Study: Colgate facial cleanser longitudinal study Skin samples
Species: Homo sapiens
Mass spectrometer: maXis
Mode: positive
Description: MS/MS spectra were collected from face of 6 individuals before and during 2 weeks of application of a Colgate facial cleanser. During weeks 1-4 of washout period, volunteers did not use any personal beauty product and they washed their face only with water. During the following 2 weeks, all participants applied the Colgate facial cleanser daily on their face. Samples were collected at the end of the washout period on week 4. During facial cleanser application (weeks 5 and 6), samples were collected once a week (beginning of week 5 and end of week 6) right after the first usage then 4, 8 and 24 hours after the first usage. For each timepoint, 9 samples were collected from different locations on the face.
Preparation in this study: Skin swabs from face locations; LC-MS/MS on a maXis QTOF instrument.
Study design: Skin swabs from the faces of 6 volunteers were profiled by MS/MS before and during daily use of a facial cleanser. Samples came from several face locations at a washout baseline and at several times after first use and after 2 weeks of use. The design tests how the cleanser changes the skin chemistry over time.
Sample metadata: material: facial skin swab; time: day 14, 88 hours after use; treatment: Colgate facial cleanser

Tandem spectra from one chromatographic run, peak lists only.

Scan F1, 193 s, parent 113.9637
113.964:100 114.093:80 113.946:42 113.070:38 114.052:23

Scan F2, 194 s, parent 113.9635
113.961:100 112.426:12

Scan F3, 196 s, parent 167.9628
167.964:100 149.947:32 151.101:32 164.004:29 144.983:23 144.957:22 105.959:18 123.972:17

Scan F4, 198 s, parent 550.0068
337.104:100 233.084:27 338.108:26 322.838:21 248.914:20 341.122:19 247.936:17 431.939:17 133.966:17 238.951:16 337.167:16 371.121:14 348.214:13 95.003:13

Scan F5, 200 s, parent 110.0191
87.002:100 96.009:89 107.946:86

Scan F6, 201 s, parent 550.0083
133.969:100 319.931:88 321.927:78 526.997:76 229.927:68 331.219:64 548.163:53 249.925:53 105.071:49 523.962:49 528.496:47 186.046:46 99.077:44 151.981:44

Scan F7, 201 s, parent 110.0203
87.004:100 89.008:23 96.008:18 96.987:5

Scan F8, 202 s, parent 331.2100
331.206:100 149.061:34 329.192:15 304.206:14 295.080:14 329.167:13 271.107:12 137.053:12 277.210:11 205.084:10 151.084:10 309.018:9 315.123:9 313.262:9

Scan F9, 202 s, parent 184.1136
184.115:100 141.957:83 161.099:53 81.071:53 97.968:53 159.973:49 142.959:30 160.979:29 137.138:23 113.964:21 88.930:20 140.081:19 116.974:17 143.090:17

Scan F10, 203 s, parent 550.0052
526.991:100 133.970:56 115.960:53 228.919:49 155.057:44 290.136:35 184.951:34 321.171:34 178.115:33 175.993:32 314.208:32 455.926:32 335.951:32 167.066:30

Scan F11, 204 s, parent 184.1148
159.969:100 160.971:37 131.977:30 177.980:28 184.112:28 137.085:20 98.975:19 139.042:18 162.097:17 139.990:15 141.959:15 166.123:15 142.045:12 161.102:11

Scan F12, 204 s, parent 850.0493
807.999:100 850.042:54 809.008:11 675.982:8 299.930:8 563.966:7 299.054:6 236.959:6 297.927:6 431.964:5 205.091:5 237.148:5 305.042:5 231.141:5

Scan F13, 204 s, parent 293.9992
252.970:100 251.974:90 207.983:34 270.986:28 208.981:24 90.954:19 85.068:19 171.141:19 227.027:19 292.114:19 275.208:18 247.964:16 250.967:16 250.158:14

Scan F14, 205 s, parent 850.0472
808.002:100 850.055:33 809.018:16 675.986:11 228.909:8 810.003:6 245.926:6 440.160:5 656.983:5 676.963:5 431.946:5 165.951:5 194.948:5 523.955:5

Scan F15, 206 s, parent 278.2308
278.234:100 186.187:16 230.211:10 232.166:6 183.079:5 243.116:5 197.096:4 237.083:4 211.074:3 132.104:3 274.899:3 149.031:3 157.048:3 160.114:3

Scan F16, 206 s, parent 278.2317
278.234:100 232.170:8 230.207:6 186.184:6 219.115:5 169.120:4 231.086:4 190.075:4 182.119:4 236.102:4 254.066:4 261.093:4 166.109:4 217.082:4

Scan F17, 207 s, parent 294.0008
252.974:100 250.972:60 208.988:51 107.084:36 277.170:36 270.982:34 276.204:34 220.030:29 294.005:28 133.045:27 165.087:27 251.972:26 235.076:26 143.075:25

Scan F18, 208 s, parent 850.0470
807.998:100 850.045:40 809.008:16 675.977:7 451.958:5 810.012:5 317.938:3 274.980:3 91.056:3 268.161:3 304.125:3 408.020:3 229.106:3 373.243:3

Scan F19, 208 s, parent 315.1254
149.059:100 150.064:27 155.079:18 161.133:17 223.067:16 305.938:15 293.057:15 283.094:15 240.085:14 233.983:13 105.038:12 252.868:11 201.094:10 279.139:10

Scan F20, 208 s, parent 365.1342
365.134:100 260.170:30 363.101:30 291.084:28 233.070:24 122.885:24 300.148:24 165.089:23 188.988:21 166.090:19 333.186:19 337.162:18 349.161:18 348.244:17

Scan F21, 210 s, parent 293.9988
252.971:100 266.070:25 267.021:23 251.970:20 233.076:18 257.160:16 277.142:16 179.075:16 192.078:15 221.009:15 165.089:14 207.989:13 245.963:13 270.979:13

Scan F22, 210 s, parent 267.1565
267.154:100 249.144:49 171.036:32 251.234:32 125.056:28 251.195:27 249.098:26 203.020:25 185.985:25 168.975:23 263.055:21 221.028:20 211.106:18

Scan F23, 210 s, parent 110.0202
87.004:100 99.012:39 97.951:26 98.920:9 98.960:8

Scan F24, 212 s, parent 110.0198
99.013:100 88.026:57 108.018:57 99.951:36 90.947:33

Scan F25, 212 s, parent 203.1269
203.125:100 182.088:21 175.918:16 175.074:15 186.118:12

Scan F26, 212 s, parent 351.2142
351.211:100 349.155:39 125.098:32 349.191:27 230.116:23 241.081:23 230.140:21 295.219:21 329.196:19 111.084:19 335.162:19 232.029:18 266.144:17 101.057:16

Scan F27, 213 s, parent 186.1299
163.113:100 186.131:56 145.103:42 140.995:40 127.076:26 163.968:22 168.979:17 111.079:16 169.122:12 163.155:6 163.179:6

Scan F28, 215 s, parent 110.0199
98.511:100 107.515:15 96.012:13 99.011:12 82.775:3 98.178:3

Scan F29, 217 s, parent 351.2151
351.212:100 349.198:28 237.073:18 327.163:17 219.102:13 269.088:13 243.151:12 287.178:12 305.142:12 328.167:12 211.136:11 155.042:11 335.227:11 288.908:10

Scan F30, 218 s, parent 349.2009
349.199:100 327.158:52 197.117:28 190.113:26 216.921:23 313.165:20 175.123:19 301.050:18 264.124:15 285.170:15 333.296:14 276.157:14 249.146:13 307.137:13

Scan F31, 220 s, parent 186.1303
163.113:100 186.132:54 173.983:42 181.124:25 159.968:22 145.922:21 145.104:19 170.057:17 167.104:17 127.975:17 116.949:14

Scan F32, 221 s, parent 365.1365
365.132:100 363.183:56 167.069:36 117.091:32 262.120:28 153.057:26 113.961:23 242.949:23 165.085:22 251.128:22 234.072:21 303.208:21 299.066:20 249.056:18

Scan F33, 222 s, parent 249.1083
184.947:100 113.962:76 149.061:67 91.050:64 227.948:64 219.983:61 223.975:42 246.985:24 247.009:22

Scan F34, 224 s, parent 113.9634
113.963:100 90.949:15 108.959:7 91.903:4

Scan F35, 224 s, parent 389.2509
389.249:100 147.064:28 129.057:26 148.070:16 373.113:15 167.031:15 348.180:14 331.092:14 123.044:13 369.209:13 235.089:13 327.169:13 168.894:12 101.064:12

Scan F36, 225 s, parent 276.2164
276.218:100 87.041:14 191.086:13 201.131:12 109.098:12 220.878:9 274.199:8 228.861:7 248.004:7 176.050:6 253.021:6 229.991:5

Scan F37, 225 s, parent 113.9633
113.960:100 100.942:41 97.064:32

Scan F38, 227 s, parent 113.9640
113.965:100 97.027:18 104.953:14 107.945:13

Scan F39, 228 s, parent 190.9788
167.965:100 149.946:13 105.962:11 171.022:9 185.989:7 169.956:6

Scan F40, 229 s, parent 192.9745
169.961:100 107.959:47 152.949:23 176.086:23 170.943:18 133.071:15 153.946:15 167.966:14 171.958:12 151.941:11 187.963:10

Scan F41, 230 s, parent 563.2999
563.297:100 263.172:9 244.883:8 528.260:7 167.072:7 125.053:6 106.901:6 309.033:6 261.106:6 409.044:6 517.018:6 545.349:5 89.061:5 270.131:5

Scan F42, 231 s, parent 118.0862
118.085:100

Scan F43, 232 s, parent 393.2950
393.298:100 178.142:25 198.231:23 177.048:22 347.176:21 247.081:20 331.190:20 254.066:19 360.251:18 195.119:17 203.120:17 373.210:17 182.124:16 344.858:16

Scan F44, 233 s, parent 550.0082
115.958:100 245.135:72 133.083:71 321.170:70 515.281:64 251.123:62 241.877:58 393.239:58 192.077:57 293.213:57 527.004:57 293.129:56 449.173:56 133.967:53

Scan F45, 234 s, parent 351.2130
351.211:100 233.115:11 239.147:11 327.161:10 251.082:9 292.873:9 255.090:8 262.921:8 335.242:8 117.068:7 195.098:7 293.214:6 289.067:6 213.018:6

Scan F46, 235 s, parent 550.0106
115.958:100 225.118:56 340.927:56 191.042:50 149.065:48 229.915:44 444.000:44 501.999:44 545.956:44 526.989:42 531.382:42 332.035:39 342.923:39 167.949:39

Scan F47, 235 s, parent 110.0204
98.513:100 99.015:18 107.515:12 105.112:6

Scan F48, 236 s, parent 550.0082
115.959:100 528.480:33 467.268:26 235.097:25 307.100:24 451.964:23 483.135:23 239.098:23 145.063:22 526.996:22 237.936:22 155.104:21 212.919:21 293.109:20

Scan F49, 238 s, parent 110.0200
86.010:100 105.018:77 99.010:58

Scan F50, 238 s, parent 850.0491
807.999:100 850.051:52 809.000:29 675.990:13 563.973:13 543.957:11 676.985:8 175.984:8 299.926:8 451.956:7 284.134:6 339.116:6 249.114:6 509.278:6

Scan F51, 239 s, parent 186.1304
163.115:100 186.130:92 181.124:29 164.119:17 75.027:10 167.108:9 182.132:8 161.104:7 119.976:6 99.061:6 114.968:6 163.940:5 165.116:5 181.949:4

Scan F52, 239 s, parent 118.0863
118.087:100 118.044:18 117.068:15 117.982:15

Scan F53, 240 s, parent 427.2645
427.266:100 167.075:21 256.042:15 172.133:14 197.119:14 367.068:13 206.989:13 168.071:12 205.197:12 159.008:12 374.958:11 315.161:9 197.074:9 237.077:8

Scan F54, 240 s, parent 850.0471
807.998:100 850.052:41 809.016:18 563.968:11 655.968:11 675.980:8 236.960:8 431.938:7 175.988:6 543.952:6 461.258:6 267.174:6 248.911:6 255.129:5

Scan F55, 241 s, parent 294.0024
252.974:100 245.966:51 207.982:43 125.098:32 208.983:28 272.910:26 107.088:25 235.080:25 251.969:25 136.957:23 190.112:20 249.155:19 275.097:16 91.006:16

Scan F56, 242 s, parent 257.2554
257.257:100 212.200:69 163.071:22 192.053:10 136.039:10 253.959:10 238.213:9 220.213:9 241.151:9 223.171:8 167.143:8 241.211:8 235.949:8 214.018:8

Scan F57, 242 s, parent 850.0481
808.000:100 850.055:36 808.995:22 675.981:15 809.994:11 431.947:8 320.919:7 348.982:7 543.951:7 307.188:7 358.182:6 411.949:6 183.078:6 282.124:6

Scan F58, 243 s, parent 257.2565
257.255:100 212.200:56 163.075:44 240.127:13 105.033:12 153.130:12 177.125:12 164.078:10 185.115:8 149.056:7 169.061:7 222.153:7 155.143:7 239.123:7

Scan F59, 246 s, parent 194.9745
171.957:100 190.984:29 172.971:25 167.966:19 121.959:18 170.961:17 153.944:15 109.955:8

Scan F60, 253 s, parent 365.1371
363.219:100 95.087:79 214.127:62 109.060:61 113.058:61 167.070:61 107.079:59 229.072:54 243.133:51 192.111:47 345.138:44 166.099:42 334.137:41 345.182:39

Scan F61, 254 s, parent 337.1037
337.101:100 335.220:5 163.079:4 317.210:3 191.005:3 216.142:3 314.101:3 311.183:3 250.156:2 280.060:2 318.247:2 308.090:2 144.930:2 254.972:2

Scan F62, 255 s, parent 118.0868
118.087:100 98.893:15

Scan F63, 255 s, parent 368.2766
104.071:100 366.150:99 147.079:81 293.182:70 325.203:65 159.120:62 299.040:62 352.205:60 200.128:58 331.226:50 366.244:50 289.179:47 344.385:12

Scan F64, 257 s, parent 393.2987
393.300:100 149.024:22 227.060:19 167.044:17 360.093:15 145.097:15 328.931:13 391.148:13 365.209:12 281.183:12 230.055:12 127.071:11 391.198:11 300.180:11

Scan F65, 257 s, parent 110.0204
87.004:100 89.942:47 98.013:35 96.014:26 98.035:7

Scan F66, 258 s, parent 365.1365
365.140:100 167.075:37 229.094:24 247.094:24 303.075:24 167.110:23 209.088:21 363.241:21 168.071:20 241.110:20 363.289:20 215.085:19 293.171:17 320.197:17

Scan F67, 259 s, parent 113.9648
113.963:100 102.507:60

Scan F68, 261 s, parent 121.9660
121.966:100 103.959:13 110.946:7 95.084:7 108.951:7 116.953:5

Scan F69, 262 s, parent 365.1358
365.132:100 342.175:26 83.089:23 345.241:19 281.195:18 167.072:15 272.037:15 265.096:14 257.096:14 318.987:13 363.210:13 255.084:12 205.122:12 319.191:11

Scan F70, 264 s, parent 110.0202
99.013:100 96.009:91 100.948:78 99.952:56 90.948:42

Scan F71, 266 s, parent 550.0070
526.995:100 527.509:65 248.917:63 115.961:61 133.969:46 228.907:42 183.957:37 337.129:36 133.086:35 188.091:35 111.079:35 236.953:35 548.281:35 178.118:33

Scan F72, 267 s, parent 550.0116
115.961:100 321.928:35 526.990:34 133.087:33 133.970:33 335.177:27 247.933:25 453.944:24 319.932:23 131.979:21 151.979:20 525.994:20 177.054:20 249.106:19

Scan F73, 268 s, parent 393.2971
393.294:100 109.067:21 347.182:21 149.023:20 349.197:20 354.195:20 141.126:19 371.844:16 329.175:15 156.075:14 243.181:13 373.233:13 221.044:13 244.180:13

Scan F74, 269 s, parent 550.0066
115.958:100 133.972:62 202.965:48 319.931:36 335.171:35 526.985:34 87.047:29 229.923:29 254.147:27 415.941:27 321.923:26 187.111:26 547.312:25 177.113:23

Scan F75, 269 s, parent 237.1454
237.144:100 195.995:18 149.097:18 105.035:16 179.125:12 220.169:9 127.072:9 164.990:4

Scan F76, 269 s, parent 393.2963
216.874:100 277.145:97 209.108:90 303.200:87 232.147:84 347.186:83 329.173:81 93.068:76 275.093:67 327.151:67 366.124:67 296.215:66 207.138:65 167.027:64

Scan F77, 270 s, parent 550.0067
115.959:100 321.929:80 151.977:48 453.956:47 133.974:46 319.992:44 337.105:43 247.934:41 205.085:35 269.121:32 108.079:30 193.087:30 351.973:30 405.226:30

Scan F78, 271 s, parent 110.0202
78.001:100 86.009:45 99.010:39 98.947:30

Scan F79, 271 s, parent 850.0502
808.003:100 850.046:78 809.007:18 675.984:9 543.964:8 241.144:7 655.974:6 230.928:6 399.140:6 274.161:6 332.122:6 565.332:6 317.953:5 810.006:5

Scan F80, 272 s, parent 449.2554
449.259:100 199.058:16 231.136:14 251.084:14 173.942:12 283.150:12 369.194:12 351.143:11 434.238:11 409.067:11 447.249:10 273.189:10 365.202:10 391.065:10

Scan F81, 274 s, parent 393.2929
393.293:100 95.091:21 277.099:18 391.211:18 359.260:15 121.042:15 377.258:14 321.240:13 231.147:13 391.289:12 189.037:12 245.117:12 283.120:11 293.193:11

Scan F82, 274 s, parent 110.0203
99.017:100 77.999:98 87.007:45

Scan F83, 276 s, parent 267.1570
267.156:100 111.115:19 170.191:17 129.053:16 245.961:15 221.026:15 227.068:13 117.998:13 233.230:12 252.205:12 265.139:11 131.973:11 173.088:10 179.053:10

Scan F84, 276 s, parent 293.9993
252.972:100 251.975:75 208.984:41 250.971:28 211.075:27 235.176:19 260.171:17 254.043:16 275.197:16 288.001:15 157.044:14 123.080:14 151.105:13 242.187:13

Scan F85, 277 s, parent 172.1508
128.107:100 172.150:97 114.093:63 142.124:56 168.141:31 157.144:28 102.952:18 156.138:17 113.093:16 170.146:16 137.091:14 169.137:13 113.938:12 129.112:12

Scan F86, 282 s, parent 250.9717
245.970:100 115.955:67 216.060:38 109.100:34 121.067:31 227.057:25 207.022:24 208.982:23 176.992:22 227.949:20 227.971:18 250.971:17 209.949:12 133.970:11

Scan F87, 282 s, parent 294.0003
252.972:100 208.981:56 251.974:39 270.984:31 174.990:23 277.216:22 95.087:22 123.084:21 177.166:21 115.962:21 189.112:19 250.979:19 191.140:19 220.093:19

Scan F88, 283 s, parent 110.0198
87.003:100 77.998:32

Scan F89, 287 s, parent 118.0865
118.089:100 118.151:8

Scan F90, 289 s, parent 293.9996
252.973:100 208.987:53 251.971:34 155.109:27 220.090:26 127.071:23 178.998:23 215.168:23 288.869:22 270.979:20 172.137:18 277.201:15 245.967:14 175.146:13

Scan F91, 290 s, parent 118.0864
118.088:100 90.947:3
